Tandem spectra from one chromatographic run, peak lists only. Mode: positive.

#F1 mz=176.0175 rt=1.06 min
# >20%
113.9338	114.0613	120.9531	133.9295	133.9756	138.9520	140.9605	144.0002	145.0937	148.0938	156.9166	157.0039	158.1206	159.9504

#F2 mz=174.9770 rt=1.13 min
# >20%
51.9954	106.9899	115.9717	118.9332	120.9363	120.9516	122.9525	124.9726	138.9659	140.9522	142.9822	154.9087	156.9653	170.9625

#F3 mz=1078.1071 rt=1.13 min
# <5%
154.0898
# 5-20%
782.7593	900.6191	921.9962	929.2686	944.0030	944.9758
# >20%
155.0648	157.0845	159.0280	592.2945

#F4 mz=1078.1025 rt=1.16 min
# 5-20%
139.0378	144.0815	156.0627	158.0932	158.9928	160.0637	279.1983	391.1162	896.1988	926.0498	943.9481	943.9909	1023.9434
# >20%
157.0846

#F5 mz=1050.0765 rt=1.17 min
# 5-20%
717.0026	793.2354	825.1370	842.5046	872.8246	881.8383	943.9888	944.0526	944.1321	971.0894	1005.9661
# >20%
129.0534	944.0059	944.9823

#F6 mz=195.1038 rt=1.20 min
# 5-20%
136.9756
# >20%
134.9447	138.9534	139.0190	156.9267	156.9608	160.9134	171.9580	173.0428	174.9690	176.9367	176.9712

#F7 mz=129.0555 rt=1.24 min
# 5-20%
106.5724
# >20%
116.9326

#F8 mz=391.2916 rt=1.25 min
# 5-20%
121.0217	207.1049	234.0627	317.8790	327.1432	327.8997	372.8851
# >20%
149.0224	149.0424	153.9663	195.0607	231.8603	319.3889	362.2849

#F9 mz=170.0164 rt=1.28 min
# >20%
100.9530	115.9867	116.0039	116.9320	134.9387	136.1151	137.9767	152.9456	152.9628	153.9515	154.9855	156.0627	161.0448

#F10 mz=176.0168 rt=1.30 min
# 5-20%
154.9880
# >20%
116.9856	126.0027	130.9976	138.9517	140.9606	146.9722	155.0475	156.9631	158.9744	159.9656	163.9676	165.0065	165.0576

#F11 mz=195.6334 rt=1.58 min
# >20%
86.0812	107.0826	114.9964	130.0221	134.9357	135.0883	138.9552	152.9727	156.9619	169.1276	174.9732	176.9737	179.0717	192.9815

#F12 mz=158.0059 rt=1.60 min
# 5-20%
95.1206
# >20%
88.9522	96.8932	97.9560	106.9920	116.0596	116.9598	124.9739	134.9473	134.9773	141.0255	146.0760	152.9579

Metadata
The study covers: Acropora, Porites
Acquired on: maXis
Preparation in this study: Tissue discs extracted in 70% methanol/30% water; Bruker maXis qTOF, water-acetonitrile gradient with 0.1% formic acid, 0.5 ml/min, positive mode data-dependent MS/MS.
Transect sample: A
Method: maXis qTOF positive mode
Setting: Flint island
Material: coral or algae tissue disc
Extract: 70% methanol
Project: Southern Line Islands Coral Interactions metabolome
